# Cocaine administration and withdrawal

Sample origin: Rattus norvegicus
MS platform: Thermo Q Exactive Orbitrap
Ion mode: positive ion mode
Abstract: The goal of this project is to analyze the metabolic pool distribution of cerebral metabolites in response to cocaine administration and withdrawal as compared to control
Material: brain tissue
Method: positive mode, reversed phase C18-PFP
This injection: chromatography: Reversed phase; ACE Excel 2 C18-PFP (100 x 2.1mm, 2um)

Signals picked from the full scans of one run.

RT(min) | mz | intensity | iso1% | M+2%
0.80 | 653.8 | 2.6e4 | - | -
0.81 | 428.8 | 1.0e5 | 13 | -
0.81 | 775.7 | 7.3e4 | - | -
0.81 | 856.6 | 4.1e4 | - | -
0.81 | 758.0 | 4.1e4 | - | -
0.81 | 855.8 | 2.9e4 | - | -
0.81 | 805.8 | 2.8e4 | 35 | -
0.82 | 504.1 | 9.8e4 | - | -
0.82 | 171.2 | 4.9e4 | - | -
0.83 | 678.9 | 1.1e5 | 22 | 9
0.83 | 325.0 | 7.8e4 | 22 | -
0.83 | 485.9 | 7.3e4 | - | -
0.83 | 990.8 | 5.2e4 | 46 | -
0.83 | 503.5 | 4.0e4 | - | -
0.83 | 311.2 | 3.1e4 | - | -
0.83 | 972.7 | 2.4e4 | 29 | -
0.83 | 486.2 | 1.1e5 | - | -
0.84 | 168.1 | 1.1e5 | - | -
0.84 | 360.1 | 5.5e4 | - | -
0.84 | 384.0 | 5.1e4 | - | -
0.85 | 189.1 | 4.8e4 | - | -
0.85 | 306.1 | 3.5e4 | - | -
0.85 | 212.2 | 6.5e4 | - | -
0.85 | 123.1 | 6.2e4 | - | -
0.87 | 182.0 | 3.9e4 | - | -
0.87 | 196.0 | 2.7e4 | - | -
0.87 | 226.2 | 2.5e4 | - | -
0.88 | 351.2 | 7.5e4 | 25 | 15
0.89 | 129.2 | 1.1e5 | - | -
0.89 | 130.2 | 8.4e4 | - | -
0.89 | 135.1 | 5.0e4 | - | -
0.89 | 251.1 | 3.3e4 | - | -
0.90 | 648.8 | 6.4e4 | 35 | -
0.90 | 152.1 | 6.1e4 | - | -
0.90 | 720.1 | 2.6e4 | 29 | -
0.90 | 764.1 | 2.9e4 | - | -
0.91 | 267.1 | 7.8e4 | 25 | -
0.92 | 143.2 | 6.3e4 | - | -
0.92 | 337.2 | 4.1e4 | 22 | -
0.92 | 249.1 | 8.6e4 | 19 | -
0.92 | 212.1 | 6.9e4 | - | -
0.92 | 514.8 | 2.8e4 | 13 | 19
0.93 | 214.1 | 3.0e4 | - | -
0.93 | 80.3 | 2.5e4 | - | -
0.94 | 416.8 | 1.2e5 | 18 | 4
0.94 | 124.3 | 8.5e4 | - | -
0.94 | 257.1 | 7.8e4 | - | -
0.94 | 148.1 | 5.1e4 | - | -
0.94 | 231.2 | 4.0e4 | - | -
0.94 | 224.1 | 3.1e4 | - | -
0.94 | 391.1 | 3.0e4 | - | -
0.94 | 194.2 | 2.9e4 | - | -
0.94 | 348.2 | 5.2e4 | 18 | -
0.94 | 256.2 | 4.6e4 | - | -
0.95 | 648.8 | 8.3e4 | 21 | -
0.95 | 277.2 | 4.8e4 | - | -
0.95 | 320.2 | 3.7e4 | - | -
0.95 | 720.0 | 3.0e4 | 41 | 16
0.95 | 765.8 | 2.5e4 | - | -
0.96 | 207.1 | 6.3e4 | - | -
0.96 | 456.0 | 3.3e4 | - | -
0.96 | 247.2 | 2.7e4 | - | -
0.97 | 209.3 | 4.4e4 | - | -
0.97 | 534.1 | 2.5e4 | - | -
0.97 | 178.0 | 6.4e4 | - | -
0.98 | 486.9 | 1.1e5 | 23 | -
0.98 | 286.0 | 2.8e4 | - | -
0.98 | 303.9 | 2.8e4 | - | -
0.98 | 389.0 | 2.6e4 | - | -
0.99 | 318.9 | 4.2e4 | - | -
0.99 | 177.2 | 2.9e4 | - | -
0.99 | 388.6 | 2.8e4 | - | -
1.00 | 425.0 | 5.1e4 | 30 | -
1.00 | 209.0 | 2.6e4 | - | -
1.01 | 946.1 | 8.1e4 | 36 | 12
1.01 | 157.2 | 6.9e4 | - | -
1.01 | 265.1 | 4.5e4 | 27 | -
1.01 | 238.1 | 3.2e4 | - | -
1.01 | 233.1 | 3.2e4 | - | -
1.01 | 173.1 | 2.8e4 | - | -
1.02 | 242.5 | 2.4e4 | - | -
1.03 | 219.1 | 6.6e4 | - | -
1.03 | 926.8 | 3.8e4 | - | -
1.03 | 135.1 | 3.0e4 | - | -
1.03 | 217.2 | 1.1e5 | 22 | -
1.03 | 148.1 | 9.3e4 | - | -
1.04 | 104.2 | 1.0e5 | - | -
1.04 | 117.2 | 4.0e4 | - | -
1.04 | 837.6 | 3.9e4 | - | -
1.04 | 144.3 | 2.6e4 | - | -
1.04 | 248.1 | 2.4e4 | - | -
1.05 | 180.1 | 4.7e4 | - | -
1.05 | 245.1 | 8.9e4 | - | -
1.05 | 152.2 | 2.5e4 | - | -
1.06 | 810.8 | 7.2e4 | 40 | 15
1.06 | 856.3 | 4.4e4 | 33 | 16
1.06 | 882.0 | 4.3e4 | - | -
1.06 | 855.5 | 2.5e4 | - | -
1.07 | 227.5 | 3.9e4 | - | -
1.07 | 641.6 | 3.3e4 | - | -
1.08 | 182.0 | 3.6e4 | - | -
1.08 | 168.1 | 1.0e5 | - | -
1.09 | 252.2 | 1.1e5 | 13 | -
1.09 | 203.2 | 1.0e5 | - | -
1.09 | 324.1 | 6.3e4 | 26 | -
1.09 | 192.2 | 4.7e4 | - | -
1.09 | 251.2 | 2.7e4 | - | -
1.09 | 666.1 | 2.5e4 | - | -
1.10 | 332.2 | 6.3e4 | 25 | 16
1.10 | 229.9 | 4.1e4 | - | -
1.10 | 262.0 | 3.5e4 | - | -
1.10 | 246.3 | 5.7e4 | - | -
1.10 | 845.2 | 3.8e4 | - | -
1.10 | 921.6 | 3.6e4 | 44 | -
1.10 | 292.2 | 2.5e4 | - | -
1.11 | 186.2 | 1.1e5 | - | -
1.11 | 928.0 | 4.4e4 | - | -
1.11 | 838.3 | 4.1e4 | - | -
1.11 | 369.7 | 4.0e4 | - | -
1.11 | 503.3 | 4.0e4 | - | -
1.11 | 843.4 | 3.3e4 | 74 | -
1.11 | 160.2 | 3.1e4 | - | -
1.11 | 918.8 | 3.0e4 | - | -
1.11 | 935.2 | 2.7e4 | - | -
1.11 | 835.1 | 2.7e4 | - | -
1.12 | 176.1 | 8.3e4 | - | -
1.12 | 839.4 | 6.6e4 | 67 | -
1.12 | 933.0 | 4.2e4 | - | -
1.12 | 932.4 | 3.7e4 | - | -
1.12 | 856.9 | 3.5e4 | 64 | -
1.12 | 756.4 | 3.3e4 | - | -
1.12 | 941.7 | 2.9e4 | - | -
1.12 | 757.4 | 2.6e4 | - | -
1.12 | 670.9 | 2.5e4 | - | -
1.12 | 840.8 | 6.5e4 | 43 | 20
1.12 | 671.5 | 5.8e4 | - | -
1.12 | 925.2 | 3.5e4 | - | -
1.12 | 916.7 | 3.3e4 | 64 | -
1.12 | 848.9 | 2.6e4 | - | -
1.12 | 980.9 | 2.4e4 | 56 | -
1.13 | 107.2 | 8.1e4 | - | -
1.13 | 994.1 | 4.4e4 | - | -
1.13 | 900.1 | 4.2e4 | - | -
1.13 | 992.8 | 9.9e4 | 37 | -
1.13 | 136.2 | 6.6e4 | - | -
1.13 | 908.5 | 5.6e4 | 25 | -
1.13 | 303.8 | 4.2e4 | - | -
1.13 | 930.7 | 3.2e4 | 89 | -
1.14 | 533.7 | 1.2e5 | 35 | 12
1.14 | 532.9 | 9.4e4 | - | -
1.14 | 350.0 | 7.6e4 | - | -
1.14 | 365.3 | 4.8e4 | - | -
1.14 | 395.0 | 3.0e4 | - | -
1.14 | 907.7 | 2.9e4 | - | -
1.14 | 920.6 | 2.5e4 | - | -
1.15 | 289.0 | 6.4e4 | 29 | 25
1.15 | 365.8 | 4.7e4 | - | -
1.15 | 485.6 | 2.7e4 | - | -
1.15 | 346.9 | 2.7e4 | 36 | -
1.15 | 296.8 | 2.6e4 | - | -
1.15 | 990.3 | 1.0e5 | - | -
1.15 | 261.2 | 7.8e4 | 27 | 12
1.15 | 345.8 | 5.1e4 | - | -
1.15 | 334.0 | 4.1e4 | - | -
1.15 | 172.1 | 2.7e4 | - | -
1.16 | 258.1 | 1.2e5 | 20 | -
1.16 | 273.0 | 8.8e4 | 14 | 27
1.16 | 415.7 | 6.4e4 | 22 | -
1.16 | 215.2 | 5.3e4 | - | -
1.16 | 344.2 | 3.0e4 | - | -
1.16 | 454.2 | 2.4e4 | - | -
1.16 | 113.3 | 8.6e4 | - | -
1.16 | 250.1 | 8.1e4 | 22 | -
1.16 | 224.1 | 6.8e4 | - | -
1.16 | 228.2 | 5.8e4 | 27 | -
1.16 | 360.1 | 5.5e4 | - | -
1.16 | 247.2 | 3.9e4 | - | -
1.16 | 301.8 | 2.8e4 | - | -
1.16 | 211.1 | 2.7e4 | - | -
1.16 | 99.2 | 2.4e4 | - | -
1.17 | 216.1 | 2.5e4 | - | -
1.18 | 94.2 | 8.1e4 | - | -
1.18 | 88.2 | 7.1e4 | - | -
1.18 | 105.1 | 6.3e4 | - | -
1.18 | 182.0 | 5.8e4 | - | -
1.18 | 175.2 | 3.5e4 | - | -
1.19 | 80.2 | 9.2e4 | - | -
1.19 | 164.1 | 5.2e4 | - | -
1.21 | 676.4 | 3.1e4 | - | -
1.21 | 576.7 | 3.0e4 | - | -
1.21 | 677.1 | 3.0e4 | - | -
1.21 | 319.2 | 2.9e4 | - | -
1.21 | 577.4 | 2.6e4 | - | -
1.21 | 428.9 | 2.4e4 | - | -
1.22 | 252.1 | 2.9e4 | - | -
1.22 | 287.0 | 2.8e4 | - | -
1.22 | 594.2 | 2.5e4 | - | -
1.22 | 267.2 | 4.3e4 | - | -
1.22 | 649.6 | 4.0e4 | - | -
1.22 | 144.3 | 3.6e4 | - | -
